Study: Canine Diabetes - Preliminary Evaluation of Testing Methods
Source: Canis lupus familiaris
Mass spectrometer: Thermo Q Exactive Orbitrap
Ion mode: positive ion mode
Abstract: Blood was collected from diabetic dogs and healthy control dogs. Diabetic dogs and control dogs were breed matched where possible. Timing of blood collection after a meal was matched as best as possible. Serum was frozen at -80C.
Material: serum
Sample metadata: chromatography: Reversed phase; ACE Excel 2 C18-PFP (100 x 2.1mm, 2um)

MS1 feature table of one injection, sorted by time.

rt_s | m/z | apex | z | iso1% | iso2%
76 | 175.001 | 2.1e5 | - | - | -
76 | 75.990 | 2.1e5 | - | - | -
76 | 144.992 | 2.0e5 | - | - | -
76 | 110.020 | 1.0e6 | - | - | -
76 | 130.050 | 9.6e5 | 1 | 5 | -
76 | 152.513 | 9.1e5 | - | - | -
76 | 109.028 | 9.0e5 | - | - | -
76 | 144.010 | 9.0e5 | - | - | -
76 | 172.060 | 8.8e5 | 1 | 8 | -
76 | 112.043 | 4.9e5 | - | - | -
76 | 170.996 | 4.7e5 | - | - | -
76 | 207.998 | 4.6e5 | 2 | 13 | -
76 | 106.507 | 4.3e5 | - | - | -
76 | 99.014 | 4.1e5 | - | - | -
76 | 96.015 | 3.6e5 | - | - | -
76 | 192.964 | 2.8e5 | - | - | -
76 | 170.500 | 2.4e5 | - | - | -
76 | 77.999 | 2.4e5 | - | - | -
76 | 202.996 | 2.3e5 | - | - | -
76 | 112.018 | 1.8e5 | - | - | -
76 | 141.005 | 1.8e5 | - | - | -
76 | 136.043 | 9.2e5 | 1 | 6 | 5
76 | 234.144 | 4.2e5 | - | - | -
76 | 107.505 | 2.2e5 | - | - | -
76 | 118.015 | 7.2e5 | - | - | -
76 | 259.092 | 6.4e5 | 1 | 13 | -
76 | 196.979 | 5.5e5 | - | - | -
76 | 186.956 | 2.0e5 | - | - | -
76 | 142.520 | 1.9e5 | - | - | -
76 | 148.042 | 6.4e5 | - | - | -
76 | 219.994 | 2.6e5 | - | - | -
77 | 219.133 | 8.7e5 | 1 | 12 | -
77 | 178.968 | 7.8e5 | - | - | -
77 | 114.066 | 6.8e5 | - | - | -
77 | 115.050 | 1.1e6 | - | - | -
77 | 86.060 | 4.1e5 | - | - | -
77 | 120.060 | 2.2e5 | - | - | -
78 | 194.048 | 3.0e5 | - | - | -
78 | 202.050 | 2.2e5 | - | - | -
78 | 115.028 | 2.1e5 | - | - | -
78 | 138.052 | 1.8e5 | - | - | -
78 | 111.055 | 3.6e5 | - | - | -
79 | 148.060 | 2.2e5 | - | - | -
79 | 102.034 | 1.1e6 | - | - | -
79 | 120.024 | 3.7e5 | - | - | -
79 | 162.997 | 2.1e5 | - | - | -
80 | 205.034 | 1.7e5 | - | - | -
80 | 247.092 | 1.0e6 | 1 | 10 | -
80 | 172.542 | 3.9e5 | - | - | -
80 | 269.074 | 2.9e5 | - | - | -
81 | 113.034 | 9.6e5 | 1 | 5 | -
81 | 160.108 | 2.2e5 | - | - | -
81 | 146.045 | 5.5e5 | - | - | -
81 | 129.066 | 2.2e5 | - | - | -
82 | 132.113 | 1.9e5 | - | - | -
82 | 180.989 | 1.7e5 | - | - | -
82 | 184.985 | 5.7e5 | - | - | -
83 | 172.040 | 6.3e5 | 1 | 10 | -
83 | 188.035 | 2.0e5 | - | - | -
83 | 132.004 | 1.7e5 | - | - | -
83 | 229.118 | 1.2e6 | 1 | 11 | -
83 | 170.024 | 3.2e5 | - | - | -
83 | 155.106 | 2.2e5 | - | - | -
83 | 234.010 | 2.2e5 | - | - | -
83 | 212.102 | 3.1e5 | - | - | -
83 | 161.969 | 1.8e5 | - | - | -
83 | 186.981 | 2.4e5 | - | - | -
84 | 209.055 | 5.9e5 | 1 | 12 | -
84 | 143.958 | 1.7e5 | - | - | -
84 | 162.528 | 3.3e5 | - | - | -
84 | 183.042 | 3.2e5 | 2 | 15 | -
84 | 208.094 | 3.1e5 | - | - | -
84 | 329.028 | 2.2e5 | - | - | -
84 | 170.515 | 3.1e5 | 2 | 16 | -
84 | 155.045 | 2.6e5 | - | - | -
84 | 176.128 | 1.8e5 | - | - | -
84 | 179.045 | 1.7e5 | - | - | -
85 | 128.070 | 5.2e5 | - | - | -
85 | 136.062 | 1.7e5 | - | - | -
85 | 176.055 | 1.7e5 | - | - | -
85 | 174.038 | 4.1e5 | - | - | -
85 | 131.045 | 2.4e5 | - | - | -
86 | 206.102 | 2.4e5 | - | - | -
86 | 156.063 | 2.4e5 | - | - | -
86 | 188.091 | 1.7e5 | - | - | -
87 | 129.052 | 5.6e5 | - | - | -
88 | 91.027 | 5.5e5 | - | - | -
88 | 92.522 | 2.1e5 | - | - | -
89 | 154.097 | 3.1e5 | - | - | -
89 | 159.076 | 2.1e5 | - | - | -
90 | 137.027 | 3.8e5 | - | - | -
90 | 131.034 | 1.9e5 | - | - | -
90 | 162.076 | 1.9e5 | - | - | -
91 | 112.087 | 4.6e5 | - | - | -
91 | 148.018 | 1.9e5 | - | - | -
91 | 569.180 | 4.2e5 | 1 | 27 | -
91 | 320.108 | 1.7e5 | - | - | -
91 | 176.971 | 1.7e5 | - | - | -
91 | 296.084 | 1.1e6 | 1 | 12 | -
91 | 108.536 | 1.7e5 | - | - | -
